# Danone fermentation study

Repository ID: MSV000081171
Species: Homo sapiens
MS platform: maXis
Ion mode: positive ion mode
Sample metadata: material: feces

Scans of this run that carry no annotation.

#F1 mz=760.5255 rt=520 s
81.0304:201 87.0439:768 99.0784:346 101.0954:186 108.0873:214 115.0729:348 117.0908:869 157.1203:397 175.1337:788 203.1302:302 204.1561:287 206.1404:147 224.1674:170 229.1414:239 233.1739:869 244.1668:170 258.1591:249 287.1879:196 291.2097:229 365.1355:193 445.2324:234 483.3566:165 756.4954:175 757.0029:277 757.5229:999 758.0210:437 758.5302:219 759.0114:163

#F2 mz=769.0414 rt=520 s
87.0453:594 99.0798:325 115.0747:254 117.0915:888 118.0988:154 149.1362:154 157.1216:231 159.0722:146 175.1381:328 186.1229:174 203.1255:151 231.1569:211 233.1775:294 244.1669:151 284.2655:143 337.1074:160 341.1989:217 445.2975:146 487.3209:143 588.5297:211 748.5009:368 749.0147:205 765.5488:314 766.5182:143 766.5861:163 767.4344:154 767.5075:257 769.0395:999

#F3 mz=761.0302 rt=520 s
87.0435:626 99.0791:302 101.0972:338 115.0744:224 117.0924:502 157.1218:253 159.1376:142 166.1273:242 175.1324:455 191.1333:133 200.1190:342 203.1279:140 204.1522:397 206.1430:222 229.1389:389 233.1749:457 244.1676:273 258.1581:273 291.2099:144 316.2070:244 337.1016:204 481.2819:149 533.3177:178 690.4740:149 757.5129:999 758.0224:659 758.5199:435 759.0225:262

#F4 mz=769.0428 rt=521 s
87.0433:163 99.0789:288 108.0835:114 115.0770:154 117.0921:312 175.1332:310 203.1298:114 204.1537:185 233.1738:138 258.1631:154 270.7124:114 287.1849:120 316.2072:120 337.1011:120 447.2974:129 475.2883:169 561.3785:109 563.3768:160 588.5369:132 621.4226:120 679.4550:132 737.4958:176 748.5121:343 748.9980:136 766.5265:165 766.5585:174 767.4837:107 769.0375:999

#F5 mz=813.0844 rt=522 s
99.0809:218 117.0907:270 157.1181:238 175.1325:393 233.1741:181 234.1743:152 261.0008:166 288.9946:152 291.2137:247 313.2012:181 365.1289:155 389.2530:347 429.2757:158 447.2989:169 448.2817:169 496.3297:244 583.3933:161 619.3928:195 621.4447:155 737.5085:256 795.5471:152 802.6077:155 809.4681:658 809.5848:204 810.4722:721 810.5944:235 811.4871:264 813.0895:999

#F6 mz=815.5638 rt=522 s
87.0447:16 99.0798:29 117.0904:52 157.1221:22 175.1316:43 186.1249:18 215.1472:28 233.1721:22 273.1823:13 304.2212:16 331.2167:18 337.1031:25 389.2502:16 505.3367:25 563.3744:16 612.4108:16 621.3915:14 621.4135:14 679.4802:17 737.5093:26 795.5439:13 804.5574:13 805.0618:15 812.5566:17 812.7368:13 813.0825:152 813.5851:161 815.5637:999

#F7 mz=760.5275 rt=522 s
81.0299:64 87.0428:384 99.0803:71 101.0679:101 108.0881:58 117.0905:263 137.1109:64 159.1382:108 175.1333:150 200.1201:299 203.1290:90 204.1525:133 229.1404:337 233.1722:134 258.1580:175 287.1832:81 331.2287:75 365.1356:59 399.2348:71 445.2487:62 532.3276:61 733.4891:70 736.4963:67 756.5015:399 756.9939:999 757.5110:522 758.0091:282 758.4944:212

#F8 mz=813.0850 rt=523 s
87.0441:168 117.0906:302 157.1220:98 175.1353:273 215.1485:218 233.1771:282 299.7336:95 302.2123:140 331.2116:110 389.2517:106 390.2529:143 445.2785:98 447.2956:230 503.3150:148 505.3377:237 563.3806:225 603.4119:101 621.4116:156 622.4224:97 679.4614:147 719.5037:95 737.5021:242 795.5469:264 804.5790:163 809.5619:114 810.6105:165 811.1057:110 813.0877:999

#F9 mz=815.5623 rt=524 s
87.0435:10 117.0899:39 175.1341:25 186.1248:11 215.1453:17 233.1743:12 273.1869:20 302.2106:16 313.1964:13 331.2313:12 355.0324:10 389.2552:10 447.2943:19 505.3380:23 563.3731:15 621.4226:15 679.4569:24 680.4650:10 737.5052:23 738.5059:11 795.5331:11 804.5738:21 805.0723:21 805.5687:13 812.5721:11 813.0825:187 813.5858:176 815.5624:999

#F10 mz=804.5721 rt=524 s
81.0327:203 87.0444:138 101.0954:240 115.0752:134 117.0902:999 157.1217:171 175.1337:599 176.1371:137 186.1240:514 215.1447:394 233.1760:391 244.1649:341 273.1882:275 291.2170:214 302.2064:276 302.7133:173 331.2326:239 331.7303:108 355.0317:120 389.2498:286 447.2951:166 448.2933:118 505.3342:253 563.3730:170 621.4177:277 622.4161:152 679.4570:175 737.5057:173

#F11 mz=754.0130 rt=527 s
87.0433:674 99.0818:72 115.0714:84 117.0921:107 145.0846:78 177.1152:77 229.1497:107 258.1599:57 287.1873:171 337.1073:268 338.1087:68 355.1812:55 369.2299:52 458.2545:54 515.3217:64 649.4052:70 710.4794:112 711.0218:75 733.4935:232 733.9993:206 734.4993:115 746.7976:84 749.9688:77 750.4958:174 751.4490:67 751.5385:251 752.0413:87 754.0205:999

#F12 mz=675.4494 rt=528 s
99.0785:63 100.0841:45 108.0843:63 117.0920:77 133.0870:44 149.0588:54 157.1256:240 206.1130:43 206.1388:103 233.1658:58 234.9411:44 235.1628:75 262.2000:53 331.2428:70 337.1064:538 338.1087:120 365.1368:965 366.1386:88 380.7823:49 412.2203:44 603.4153:53 652.4369:63 661.5739:44 672.9537:121 673.0064:79 673.3608:57 673.4697:356 675.4526:999

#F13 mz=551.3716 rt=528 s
117.0923:37 161.1307:38 173.1061:36 175.1314:44 203.1140:41 248.1721:41 273.1931:52 294.2816:33 295.2757:45 298.3413:101 331.2031:46 337.1032:68 365.1524:35 389.2518:76 433.2192:40 494.5818:38 496.7935:33 500.7831:55 505.3460:32 540.8804:38 548.3959:43 549.4108:101 549.4537:42 551.3676:999

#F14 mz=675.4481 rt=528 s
87.0445:38 99.0774:96 101.0726:49 109.1032:35 118.0917:41 157.1197:113 163.0706:38 173.0782:47 175.1464:41 206.1039:54 206.1360:100 215.1467:41 233.1747:78 235.1631:63 293.2034:51 331.2034:35 337.1024:466 338.1059:61 364.2614:35 365.1341:999 370.2572:45 375.2192:37 447.3245:35 561.4221:43 672.4425:70 672.9712:155 673.4776:189 675.4517:673

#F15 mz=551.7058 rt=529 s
80.9466:58 117.0919:123 137.1082:53 161.1290:82 174.1097:73 186.1314:53 204.1560:72 211.1311:79 215.1405:50 232.0646:61 244.1703:64 251.8229:83 282.2792:73 296.2551:54 297.2481:57 302.2012:58 331.2158:58 344.1440:53 371.2369:62 389.2520:111 467.3009:65 496.3345:47 549.4225:93 551.7066:999

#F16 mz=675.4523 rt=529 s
99.0805:41 101.0925:48 157.1247:95 177.1186:79 203.1285:52 260.1264:35 331.3406:35 337.1032:306 338.1010:63 351.7194:38 361.2082:36 365.1373:973 366.1411:211 371.2390:79 411.3634:40 467.3732:39 514.2172:42 531.3392:51 627.4261:35 631.4002:57 652.9422:43 672.4291:36 672.4908:50 672.7814:45 672.9780:212 673.4142:42 673.4700:277 675.4490:999

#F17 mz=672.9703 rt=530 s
81.0308:135 87.0396:145 99.0818:545 101.0937:208 108.0842:130 123.1154:140 157.1262:217 213.1044:130 261.1174:159 311.2780:159 319.7389:135 338.1118:261 353.1962:135 365.1379:400 411.3629:497 431.0612:150 521.3911:203 631.3920:217 654.4255:169 668.3364:150 669.2241:188 669.4722:396 669.9289:739 670.4581:917 670.9772:454 671.1202:164 671.4461:454 672.9696:999

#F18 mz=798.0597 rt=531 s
87.0428:408 99.0812:446 101.0976:287 108.0849:271 115.0762:588 117.0905:999 157.1243:216 175.1322:991 200.1239:340 204.1530:334 233.1773:588 258.1687:205 291.2168:271 291.7192:304 293.2041:211 374.7541:205 389.2535:285 563.3939:246 621.4187:249 679.4621:222 737.5002:307 777.5345:602 778.0376:624 790.0511:205 794.5241:383 795.5504:766 796.5491:296 798.0692:785

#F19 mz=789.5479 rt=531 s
81.0327:94 87.0448:424 99.0797:225 108.0846:149 115.0729:245 117.0907:526 135.1040:67 157.1253:140 175.1337:157 200.1209:104 229.1483:93 233.1785:109 259.1653:80 287.1849:197 291.2190:110 337.1023:99 345.2267:76 407.3013:81 417.2449:138 425.3023:75 763.0251:97 785.5156:839 785.6013:175 786.0139:919 786.5353:999 787.0413:386 787.5482:323 787.6401:89

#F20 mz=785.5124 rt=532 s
81.0308:47 87.0441:282 99.0792:51 117.0920:75 157.1256:34 175.1293:48 200.1203:37 203.1268:54 229.1419:70 258.1611:63 284.7062:40 287.1827:51 287.6901:30 359.2025:41 365.1336:45 387.2366:34 417.2403:62 475.2804:33 533.3212:39 762.5129:84 763.0081:66 763.5091:36 765.5079:28 781.5884:38 783.0444:232 783.4757:32 783.5462:289 785.5124:999

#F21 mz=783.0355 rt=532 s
87.0427:710 115.0772:73 117.0914:86 159.1394:59 175.1135:60 175.1357:102 226.1146:54 233.1723:49 258.1590:59 261.1654:61 284.7083:89 355.2582:48 366.1454:57 407.2908:47 486.2588:61 735.4840:50 756.6530:50 762.5297:79 763.0194:108 765.5125:56 778.9951:96 779.5217:254 779.5865:76 780.4044:50 780.5586:194 781.0550:164 781.5195:96 783.0365:999

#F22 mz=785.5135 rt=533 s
87.0436:195 99.0833:31 115.0767:23 117.0909:40 157.1218:37 175.1310:29 200.1223:52 203.1290:33 229.1437:55 233.1722:22 255.1562:25 273.1792:28 287.1786:45 316.2076:35 341.1923:35 445.2198:24 475.2902:21 591.3596:38 719.5038:28 733.5086:23 762.5102:86 763.0110:53 763.5146:33 781.5630:22 782.8655:22 783.0347:285 783.5429:225 785.5175:999

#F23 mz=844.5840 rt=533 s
81.0315:24 99.0793:24 117.0909:79 175.1341:22 215.1431:19 244.1593:17 273.1877:17 291.2143:18 302.2049:18 331.2223:28 337.1018:22 365.1349:49 371.2381:20 389.2501:16 506.3388:17 561.3716:21 563.3864:40 621.4305:24 679.4488:21 737.4969:22 795.5415:16 840.9348:24 841.2347:43 841.5865:39 841.9000:16 842.1029:151 842.6094:120 844.5829:999

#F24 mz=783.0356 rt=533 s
81.0314:97 87.0436:766 101.0978:93 115.0763:64 117.0934:113 186.1260:67 200.0948:64 203.1239:176 233.1803:105 261.1699:76 291.2130:60 330.7287:63 337.0999:91 343.2157:63 411.3645:68 445.2304:77 533.3348:69 762.4495:71 762.5067:271 763.0179:215 763.5098:117 764.0098:78 766.4952:87 779.5466:121 780.4745:96 780.5475:184 781.0558:217 783.0359:999

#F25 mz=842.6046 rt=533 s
117.0913:268 175.1306:358 186.1253:168 215.1473:148 233.1749:185 300.7430:92 337.1039:221 359.2419:93 360.7547:98 365.1351:126 447.2943:97 476.3391:90 485.3177:125 505.3381:139 621.4279:153 679.4551:111 680.4642:89 737.4980:112 738.5239:98 757.0048:118 795.5351:114 839.0539:128 839.6246:285 840.1287:150 840.6105:87 840.8971:117 841.0786:134 842.6061:999

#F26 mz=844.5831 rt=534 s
81.0300:16 117.0916:47 175.1322:51 186.1238:12 215.1414:15 233.1758:21 244.1689:27 331.2046:13 337.0989:13 365.1339:15 447.2930:18 505.3309:26 563.3708:32 621.4161:21 679.4569:19 795.5477:16 796.5354:17 808.0016:14 833.5956:17 834.0828:13 840.6310:13 841.4782:16 841.5864:40 842.1023:196 842.2421:14 842.6110:205 843.0343:16 844.5841:999

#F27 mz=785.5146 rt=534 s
87.0424:195 101.0973:34 117.0896:30 157.1195:24 175.1319:41 200.1233:27 203.1286:67 229.1426:68 258.1658:36 261.1666:20 287.1823:40 287.6828:17 417.2339:20 445.2285:17 533.3294:25 591.3727:20 733.4846:21 733.9847:23 740.0084:20 762.5047:43 763.0129:43 763.5131:35 764.0061:19 765.4999:19 781.5608:32 783.0388:351 783.5385:272 785.5164:999

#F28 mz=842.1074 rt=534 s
87.0437:68 117.0900:103 175.1309:241 186.1252:154 215.1432:85 233.1774:69 244.1654:117 273.1873:74 302.7125:56 365.1455:128 389.2471:90 447.2914:229 505.3298:106 506.3481:102 563.3766:159 564.3829:72 621.4106:96 679.4592:112 737.5009:84 738.5172:66 795.5409:107 796.5455:56 833.6241:55 834.1014:152 839.4550:55 839.6229:167 840.1310:80 842.1071:999

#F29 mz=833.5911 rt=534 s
81.0317:264 99.0808:389 101.0960:269 115.0732:352 117.0907:857 157.1217:354 159.1371:286 175.1314:999 186.1234:395 215.1439:650 233.1746:394 244.1650:746 273.1900:350 291.2166:212 302.2114:401 302.7103:231 313.2028:220 360.2445:189 389.2488:241 447.2914:198 505.3369:295 563.3775:317 564.3738:290 621.4131:337 679.4610:356 737.4959:259 795.5425:238 830.6391:312

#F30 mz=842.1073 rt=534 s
81.0305:72 101.0931:57 117.0908:173 175.1321:149 186.1272:93 215.1438:57 233.1746:102 244.1653:80 273.1893:73 331.2229:80 337.1045:50 360.2543:51 365.1340:57 389.2512:56 447.2868:89 505.3370:126 563.3861:113 621.4186:132 679.4608:79 680.4719:58 737.4966:64 795.5448:71 833.6015:58 834.0735:62 839.6165:123 840.1248:119 840.5687:58 842.1063:999

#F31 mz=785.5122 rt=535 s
81.0297:19 87.0440:175 99.0787:16 101.0978:16 115.0730:16 157.1261:21 200.1196:21 203.1288:30 229.1443:55 319.2108:29 331.2302:18 337.1064:19 365.1347:15 462.3040:16 475.2858:19 589.3675:18 649.4174:26 661.4490:16 733.4897:20 733.9882:19 762.5224:47 763.0154:47 763.5005:21 782.5318:22 782.8595:22 783.0394:218 783.5461:240 785.5140:999

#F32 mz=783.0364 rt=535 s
87.0439:978 88.0477:81 101.0916:74 117.0899:88 148.0093:77 175.1339:115 198.1212:68 200.1217:147 203.1239:92 233.1746:166 255.1563:74 284.7094:78 365.1274:82 531.3085:81 533.3264:66 589.3585:74 733.4913:119 733.9854:73 762.5122:236 763.0139:228 763.4986:80 765.4965:93 766.4993:65 779.5238:106 780.5527:171 781.0641:284 781.4794:65 783.0355:999

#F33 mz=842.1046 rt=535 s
81.0311:49 99.0803:56 117.0918:159 175.1336:134 215.1449:53 233.1745:50 244.1638:68 273.1860:98 302.2104:58 331.2248:58 389.2567:123 447.3039:132 505.3378:89 563.3741:156 621.4263:129 622.4256:62 679.4593:99 680.4698:62 737.5063:123 795.5295:89 833.5908:93 834.0904:70 838.5137:57 839.0187:109 839.5288:47 839.6317:115 840.1224:108 842.1071:999

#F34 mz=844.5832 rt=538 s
115.0739:7 117.0914:20 157.1194:9 175.1325:14 186.1233:12 215.1465:11 233.1739:8 244.1668:13 273.1859:13 302.2066:9 331.2246:9 360.2504:7 389.2544:17 447.2948:21 505.3374:21 563.3773:25 621.4165:18 622.4229:10 679.4578:17 737.5024:17 795.5427:9 833.5919:12 834.0952:8 841.1007:14 841.5956:17 842.1050:173 842.6075:192 844.5834:999

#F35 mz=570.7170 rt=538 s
99.0807:30 139.0702:23 140.0682:29 158.0819:42 175.1327:50 176.0885:55 186.1030:27 186.1298:25 255.1539:28 261.1107:36 282.2753:31 283.2789:69 284.2875:33 286.8640:26 300.3032:26 310.3112:44 311.3127:41 312.3095:72 313.2000:26 331.7420:30 351.2269:43 389.2443:36 438.2951:38 447.2977:27 525.3445:29 563.3792:39 567.5863:65 570.7188:999

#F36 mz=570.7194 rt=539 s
157.0831:24 158.1197:27 175.1286:30 186.1248:48 244.1687:49 247.8326:32 248.1716:35 271.1508:23 273.1869:40 282.2829:39 283.2826:80 284.2873:25 302.7083:24 310.3121:78 311.3155:154 312.3161:51 328.3414:43 331.2286:26 371.2345:30 429.2825:28 447.2964:31 518.0402:23 561.3532:23 563.3716:37 565.5417:23 567.5680:105 568.5744:29 570.7180:999

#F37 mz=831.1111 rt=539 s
81.0309:183 87.0444:278 99.0798:447 101.0953:380 115.0747:244 117.0904:999 157.1216:361 175.1328:634 186.1227:455 215.1453:527 233.1746:323 244.1644:534 273.1893:466 302.2099:619 331.2272:258 360.2500:196 389.2538:384 445.2776:184 447.2925:498 505.3379:565 563.3752:690 621.4193:457 679.4608:421 680.4698:188 737.5024:453 795.5463:376 827.5748:184 829.5610:897

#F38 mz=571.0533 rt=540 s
81.0295:35 117.0899:36 118.0937:27 157.1005:27 175.1332:37 186.1254:41 215.1454:74 228.8185:51 247.8333:58 264.2341:25 267.1791:33 282.2823:36 283.2867:146 284.2856:81 300.3026:25 310.3135:95 311.3118:101 312.3174:89 313.1971:26 380.2575:31 389.2510:61 409.2573:36 563.3794:34 567.5708:89 568.4829:45 568.5632:31 569.4385:28 571.0542:999

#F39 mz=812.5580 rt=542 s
81.0313:142 87.0435:819 117.0931:161 145.0878:143 159.1450:102 175.1340:100 192.1604:96 200.1213:105 203.1293:172 233.1798:175 337.1051:170 365.1353:97 383.2646:119 458.2855:110 531.3062:94 587.5510:210 661.4558:91 728.9955:99 737.4991:134 791.5298:368 792.0411:199 792.5436:108 793.5226:97 809.5787:543 810.0928:92 810.5641:96 810.5989:111 812.5568:999

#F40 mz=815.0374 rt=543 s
81.0312:36 87.0443:277 99.0784:28 101.0960:31 117.0904:52 175.1318:43 200.1217:58 203.1283:34 229.1421:33 233.1721:34 258.1614:45 287.1861:21 337.1004:26 341.1931:28 417.2438:25 533.3265:21 563.3766:37 763.0119:21 791.5344:103 792.0394:44 792.5362:22 793.0225:26 811.6109:36 811.9739:22 812.0605:208 812.5596:264 813.0563:129 815.0389:999

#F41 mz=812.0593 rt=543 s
81.0315:65 87.0449:693 88.0456:66 99.0794:111 115.0743:80 117.0913:280 157.1180:81 175.1310:132 176.1396:65 203.1273:127 233.1787:76 255.1543:81 316.2026:104 325.2157:82 328.7522:62 337.1133:83 475.2754:89 503.3346:61 762.5178:85 763.0081:83 791.3477:61 791.5361:251 792.0380:147 792.5343:67 808.0465:102 809.5785:281 810.0784:220 812.0576:999

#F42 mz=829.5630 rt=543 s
87.0406:74 99.0817:92 101.0961:78 115.0742:98 117.0904:168 157.1237:123 175.1339:165 186.1217:83 215.1454:92 233.1740:152 244.1658:110 270.7111:64 273.1860:163 291.2175:76 302.2093:61 389.2564:125 447.2952:118 505.3392:93 563.3865:70 621.4213:146 679.4606:112 737.4949:142 795.5427:91 806.5609:120 807.0559:100 827.0803:229 827.5771:164 829.5585:999

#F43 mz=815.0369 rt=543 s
87.0435:222 117.0900:40 157.1236:26 175.1320:39 200.1206:27 203.1274:51 229.1426:30 258.1674:45 284.7052:25 291.2169:24 302.2111:24 313.1977:26 337.1066:27 341.1900:28 417.2459:34 475.2875:36 762.5081:38 763.0138:21 791.5315:101 792.0359:76 792.5427:25 793.0522:20 811.6251:35 811.9875:28 812.0579:346 812.5587:321 813.0670:272 815.0375:999

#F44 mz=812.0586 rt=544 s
87.0432:659 88.0470:88 117.0903:407 157.1202:77 175.1376:80 200.1214:91 203.1294:205 233.1720:116 286.8656:82 287.1857:123 299.7269:82 337.1151:91 341.1894:112 371.2440:80 591.3774:95 649.4188:110 762.5225:74 791.4807:94 791.5320:352 792.0350:339 792.4900:75 792.5392:141 808.5283:79 808.5883:88 809.4674:92 809.5839:187 810.0925:206 812.0625:999

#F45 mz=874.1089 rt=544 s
117.0928:40 175.1372:39 215.1484:20 231.1976:20 233.1820:31 273.1896:28 337.1090:19 447.2878:25 505.3417:44 533.2559:19 534.2590:24 563.3749:26 587.5426:21 592.2737:23 593.2710:58 621.4169:23 679.4512:28 737.4971:19 845.0964:21 853.5785:22 863.1159:35 870.1009:19 870.6132:24 871.1248:163 871.6337:176 872.1293:51 872.5751:103 874.1050:999

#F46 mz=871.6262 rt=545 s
81.0322:107 99.0781:114 117.0898:472 175.1333:251 186.1245:112 244.1662:107 311.2092:98 313.1987:96 331.1993:118 365.1279:98 447.2928:182 505.3398:191 533.2550:280 563.3844:187 564.3820:112 593.2805:244 621.4152:148 622.4240:134 679.4599:137 680.4520:134 737.4996:210 795.5673:109 863.1195:96 867.5765:98 868.6312:121 869.6181:219 870.1199:221 871.6254:999

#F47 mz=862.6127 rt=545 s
87.0433:181 99.0780:259 101.0959:242 115.0778:147 117.0907:999 118.0949:161 157.1196:223 159.1355:145 175.1320:590 186.1255:265 206.1373:191 215.1455:396 233.1755:240 244.1658:438 273.1927:433 291.2068:127 313.2003:210 331.2264:200 331.7301:137 505.3394:340 563.3699:243 621.4109:269 622.4229:171 679.4540:240 795.5310:232 853.5897:150 854.5865:125 859.5724:208

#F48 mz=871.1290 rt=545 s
99.0804:118 117.0909:205 157.1236:124 175.1310:172 233.1719:114 244.1526:91 273.1854:150 302.2103:114 331.2061:87 389.2551:192 447.2948:158 448.2961:120 459.2148:116 503.3229:110 505.3342:202 533.2452:123 563.3824:160 593.2769:301 594.2794:125 621.4233:177 679.4733:189 737.5055:193 738.4996:96 796.5443:85 863.1166:93 868.6481:129 869.1362:195 871.1271:999

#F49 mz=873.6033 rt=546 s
117.0916:31 157.1189:10 175.1353:22 233.1753:10 302.2067:11 360.2567:11 389.2521:27 447.2916:15 505.3326:16 533.2491:12 563.3735:17 564.3815:11 593.2800:8 621.4202:19 679.4581:34 680.4621:14 737.5060:23 795.5524:15 796.5588:7 853.5828:17 862.6176:11 863.1137:16 863.6247:8 870.1226:16 870.6091:14 871.1252:174 871.6260:197 873.6053:999

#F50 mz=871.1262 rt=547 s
99.0803:103 117.0898:149 175.1311:122 215.1439:69 233.1755:128 313.2043:82 389.2496:107 445.2759:86 447.2976:162 503.3211:81 505.3360:203 506.3326:89 533.2542:81 563.3800:179 593.2797:72 594.2881:74 621.4178:267 622.4180:104 679.4620:177 680.4666:128 737.4969:104 738.5002:68 795.5443:158 853.5870:125 862.6162:68 868.6508:171 869.1473:123 871.1314:999

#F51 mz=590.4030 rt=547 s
117.0907:32 215.1488:31 247.8293:52 310.3092:52 447.2946:36 587.5475:999 588.4893:40 588.5523:559 588.8876:47 590.4003:815
